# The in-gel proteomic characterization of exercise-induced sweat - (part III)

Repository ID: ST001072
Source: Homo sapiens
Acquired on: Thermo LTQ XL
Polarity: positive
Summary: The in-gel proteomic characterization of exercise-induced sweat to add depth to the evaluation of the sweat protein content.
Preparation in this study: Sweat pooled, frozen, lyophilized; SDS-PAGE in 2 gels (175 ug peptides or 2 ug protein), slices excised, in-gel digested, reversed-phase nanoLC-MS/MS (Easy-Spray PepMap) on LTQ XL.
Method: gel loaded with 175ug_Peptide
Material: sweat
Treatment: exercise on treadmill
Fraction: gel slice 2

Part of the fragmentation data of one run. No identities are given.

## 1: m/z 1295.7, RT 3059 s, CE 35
[542.0,4]
[607.4,5]
[655.3,13]
[671.1,4]
[726.5,13]
[784.4,10]
[837.5,4]
[855.3,22]
[873.3,6]
[889.5,7]
[1000.3,4]
[1018.3,19]
[1036.5,7]
[1131.4,6]
[1166.3,4]
[1259.8,5]
[1277.0,21]
[1277.7,100]

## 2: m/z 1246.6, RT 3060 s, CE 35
[838.5,27]
[1100.1,20]
[1132.4,17]
[1182.1,40]
[1199.7,26]
[1202.6,23]
[1218.7,27]
[1219.5,71]
[1223.8,22]
[1227.7,77]
[1228.5,100]
[1229.6,36]

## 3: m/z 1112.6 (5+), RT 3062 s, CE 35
[932.6,38]
[958.8,54]
[1053.0,44]
[1053.7,34]
[1094.7,66]
[1095.8,31]
[1171.1,33]
[1172.0,39]
[1196.1,38]
[1196.7,34]
[1201.7,62]
[1224.8,100]
[1225.6,45]
[1253.4,57]
[1281.9,46]
[1334.5,32]
[1437.7,32]
[1438.5,36]

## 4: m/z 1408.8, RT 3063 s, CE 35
[655.3,47]
[726.3,52]
[736.1,21]
[968.3,28]
[1002.2,31]
[1036.5,35]
[1113.5,23]
[1131.5,33]
[1149.4,55]
[1166.7,47]
[1244.5,20]
[1262.7,40]
[1362.8,21]
[1372.3,22]
[1373.7,34]
[1389.1,21]
[1389.9,38]
[1390.9,100]

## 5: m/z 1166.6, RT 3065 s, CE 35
[542.3,53]
[655.3,78]
[708.4,50]
[726.3,93]
[744.2,35]
[871.5,22]
[889.5,77]
[907.3,38]
[1002.6,47]
[1053.8,23]
[1129.6,21]
[1130.4,27]
[1137.6,23]
[1138.4,33]
[1147.1,36]
[1147.9,97]
[1148.6,100]
[1149.5,61]

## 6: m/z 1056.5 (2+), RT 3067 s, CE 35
[423.3,18]
[494.3,18]
[817.3,40]
[946.4,29]
[966.5,63]
[967.5,18]
[1039.1,19]
[1128.5,21]
[1146.6,19]
[1166.6,83]
[1167.7,19]
[1295.6,100]
[1296.8,27]
[1408.7,31]
[1536.8,19]
[1618.4,18]
[1689.7,26]
[1852.6,21]

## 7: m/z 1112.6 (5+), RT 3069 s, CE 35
[951.3,23]
[958.9,53]
[1052.9,31]
[1093.7,30]
[1094.5,42]
[1171.5,43]
[1192.2,23]
[1196.6,48]
[1201.4,37]
[1202.3,23]
[1224.5,23]
[1225.1,100]
[1253.3,68]
[1281.9,46]
[1296.9,25]
[1343.4,45]
[1437.3,26]
[1438.0,33]

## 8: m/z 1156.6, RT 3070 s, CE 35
[741.4,8]
[767.7,14]
[768.5,11]
[785.5,65]
[896.6,9]
[914.6,100]
[941.1,9]
[1042.2,8]
[1092.8,8]
[1109.8,9]
[1120.6,19]
[1121.6,15]
[1129.0,9]
[1133.9,12]
[1136.5,13]
[1137.6,32]
[1138.6,66]
[1139.7,64]

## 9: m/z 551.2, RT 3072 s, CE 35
[181.1,7]
[252.2,12]
[323.6,14]
[324.2,34]
[332.0,10]
[387.8,7]
[422.5,7]
[423.3,24]
[437.5,8]
[438.3,7]
[460.2,6]
[506.2,10]
[515.1,16]
[516.3,8]
[522.6,7]
[523.3,26]
[533.0,100]
[534.2,74]

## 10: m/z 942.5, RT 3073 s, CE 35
[360.2,58]
[827.7,21]
[834.3,14]
[882.9,16]
[895.7,17]
[896.5,19]
[897.7,14]
[900.3,19]
[903.8,15]
[905.8,37]
[907.6,33]
[911.8,44]
[920.2,20]
[922.6,27]
[923.7,61]
[924.7,100]
[925.6,43]
[929.9,22]

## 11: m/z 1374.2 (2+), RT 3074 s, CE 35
[785.6,38]
[914.6,23]
[1043.6,49]
[1156.7,48]
[1191.6,22]
[1227.6,27]
[1314.8,100]
[1315.9,24]
[1320.7,23]
[1355.7,59]
[1427.8,43]
[1432.6,23]
[1433.7,27]
[1555.7,26]
[1626.9,45]
[1627.9,26]
[1755.0,50]
[1868.1,27]

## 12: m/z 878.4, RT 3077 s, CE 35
[534.1,8]
[551.3,16]
[651.3,7]
[664.4,10]
[741.5,11]
[761.3,15]
[763.5,15]
[765.3,52]
[779.5,13]
[832.7,7]
[833.5,21]
[842.3,13]
[843.5,17]
[849.8,15]
[850.5,55]
[859.7,54]
[860.6,100]
[861.5,97]

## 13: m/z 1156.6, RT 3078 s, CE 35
[593.7,9]
[767.6,9]
[768.5,13]
[785.6,53]
[896.6,22]
[897.7,9]
[914.6,100]
[1043.3,9]
[1109.6,10]
[1110.6,11]
[1112.6,8]
[1120.6,18]
[1121.7,9]
[1134.3,15]
[1135.6,13]
[1137.9,50]
[1138.8,69]
[1139.7,70]

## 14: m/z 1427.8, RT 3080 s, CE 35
[753.5,5]
[767.5,5]
[785.7,16]
[914.7,34]
[1140.4,9]
[1227.7,13]
[1253.7,9]
[1367.8,6]
[1382.6,5]
[1391.2,5]
[1392.0,7]
[1392.9,10]
[1397.7,17]
[1401.1,7]
[1405.1,8]
[1408.5,11]
[1409.8,100]
[1410.8,42]

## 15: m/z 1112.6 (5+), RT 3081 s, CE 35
[836.8,25]
[932.5,27]
[958.8,41]
[1045.5,43]
[1053.4,67]
[1090.2,28]
[1094.6,85]
[1171.6,74]
[1196.0,46]
[1201.5,47]
[1220.6,31]
[1225.2,100]
[1253.0,27]
[1253.7,28]
[1281.8,46]
[1343.2,25]
[1343.8,37]
[1437.9,44]

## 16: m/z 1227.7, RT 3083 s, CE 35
[767.6,16]
[768.7,10]
[785.5,59]
[896.5,12]
[914.6,97]
[922.8,13]
[1043.7,14]
[1053.5,16]
[1132.2,30]
[1170.2,13]
[1181.3,9]
[1190.6,15]
[1192.6,10]
[1194.1,12]
[1199.6,13]
[1208.5,20]
[1209.4,67]
[1210.6,100]

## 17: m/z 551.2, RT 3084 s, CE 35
[252.2,11]
[324.1,46]
[332.0,8]
[388.0,9]
[422.7,9]
[423.3,25]
[437.1,12]
[505.4,8]
[506.2,11]
[507.2,9]
[515.2,14]
[516.2,7]
[522.6,9]
[523.3,27]
[531.1,8]
[532.4,18]
[533.1,100]
[534.2,83]

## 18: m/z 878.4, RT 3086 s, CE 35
[551.2,9]
[650.4,5]
[664.4,6]
[692.4,7]
[747.1,6]
[748.3,5]
[761.6,9]
[763.7,14]
[765.3,42]
[779.5,10]
[832.1,8]
[833.5,14]
[842.1,13]
[843.5,15]
[849.9,8]
[850.5,44]
[860.2,100]
[861.4,83]

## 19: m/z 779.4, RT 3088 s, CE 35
[437.1,10]
[480.3,17]
[534.3,11]
[551.3,27]
[647.3,12]
[648.3,10]
[664.4,42]
[666.0,30]
[666.6,19]
[733.0,12]
[734.2,13]
[743.0,11]
[744.4,18]
[750.9,10]
[751.6,22]
[760.4,18]
[761.3,100]
[762.3,81]

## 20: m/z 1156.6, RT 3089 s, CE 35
[768.5,13]
[785.6,56]
[896.5,12]
[914.6,100]
[982.5,16]
[989.3,10]
[1027.7,12]
[1043.7,10]
[1111.4,12]
[1113.4,10]
[1120.6,21]
[1125.0,13]
[1126.2,15]
[1129.1,19]
[1134.4,24]
[1137.6,37]
[1138.6,77]
[1139.6,76]

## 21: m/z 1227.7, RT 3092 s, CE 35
[657.5,15]
[768.6,19]
[785.6,56]
[914.6,85]
[1111.5,14]
[1112.7,16]
[1122.0,14]
[1132.2,40]
[1176.6,15]
[1186.7,13]
[1190.9,26]
[1191.9,15]
[1192.8,18]
[1205.2,19]
[1206.9,15]
[1208.9,57]
[1209.7,100]
[1210.8,34]

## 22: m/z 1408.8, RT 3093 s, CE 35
[655.2,76]
[726.2,79]
[768.5,42]
[802.5,36]
[968.6,50]
[1036.4,37]
[1113.3,42]
[1149.2,51]
[1362.2,51]
[1372.4,37]
[1379.8,46]
[1383.5,35]
[1386.8,87]
[1387.7,34]
[1388.7,53]
[1390.0,66]
[1390.6,100]
[1392.5,44]

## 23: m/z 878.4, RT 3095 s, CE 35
[579.3,9]
[664.5,13]
[692.4,8]
[761.4,17]
[763.4,15]
[764.5,13]
[765.4,38]
[779.5,12]
[831.8,9]
[832.5,13]
[833.5,17]
[842.4,11]
[843.4,23]
[849.9,10]
[850.5,53]
[859.7,50]
[860.6,94]
[861.5,100]

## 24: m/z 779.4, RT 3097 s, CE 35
[437.3,10]
[480.3,16]
[534.4,16]
[551.4,27]
[647.4,12]
[664.3,41]
[665.2,10]
[666.3,36]
[733.0,8]
[734.6,12]
[740.9,8]
[743.3,12]
[744.5,18]
[751.4,38]
[758.6,11]
[760.2,10]
[761.1,100]
[762.3,86]

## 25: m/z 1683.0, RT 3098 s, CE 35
[1242.6,46]
[1351.0,49]
[1421.9,74]
[1465.0,40]
[1499.2,38]
[1500.6,42]
[1551.3,52]
[1569.1,54]
[1595.9,38]
[1616.3,44]
[1628.6,47]
[1635.9,91]
[1639.4,49]
[1646.3,43]
[1648.9,38]
[1652.4,75]
[1662.1,98]
[1664.7,100]

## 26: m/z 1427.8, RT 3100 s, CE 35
[753.3,10]
[767.7,11]
[771.3,11]
[785.5,37]
[914.5,64]
[1052.7,12]
[1167.0,10]
[1227.6,23]
[1314.4,11]
[1367.5,15]
[1382.8,10]
[1383.9,17]
[1391.7,15]
[1397.7,41]
[1407.1,12]
[1408.5,28]
[1409.8,100]
[1410.8,52]

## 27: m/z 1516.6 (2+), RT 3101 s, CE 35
[1420.9,59]
[1451.0,34]
[1453.0,54]
[1454.7,30]
[1470.0,47]
[1480.7,57]
[1484.7,100]
[1497.8,80]
[1498.8,67]
[1620.8,42]
[1651.3,32]
[1670.1,50]
[1671.3,49]
[1699.0,30]
[1714.0,40]
[1715.4,35]
[1782.1,73]
[1792.4,43]

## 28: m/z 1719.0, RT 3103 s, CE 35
[551.3,38]
[716.2,37]
[1021.2,43]
[1094.1,36]
[1236.8,35]
[1279.8,38]
[1363.4,100]
[1438.0,89]
[1480.0,42]
[1500.4,31]
[1554.3,55]
[1601.6,59]
[1604.8,48]
[1618.3,38]
[1653.9,41]
[1654.7,58]
[1681.9,52]
[1693.3,70]

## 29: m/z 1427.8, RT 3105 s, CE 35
[753.6,7]
[768.4,9]
[785.5,18]
[914.5,29]
[1227.7,17]
[1278.9,5]
[1367.8,18]
[1373.5,7]
[1379.5,6]
[1383.9,8]
[1390.9,8]
[1391.7,13]
[1392.6,17]
[1394.6,7]
[1398.1,17]
[1402.4,7]
[1409.9,100]
[1410.9,22]

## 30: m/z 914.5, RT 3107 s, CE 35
[609.3,6]
[767.5,5]
[768.5,6]
[785.5,33]
[799.7,8]
[800.8,5]
[854.8,5]
[857.0,5]
[869.7,5]
[877.7,11]
[878.5,10]
[879.6,7]
[886.6,5]
[893.8,6]
[895.0,6]
[895.9,31]
[896.6,100]
[897.6,15]
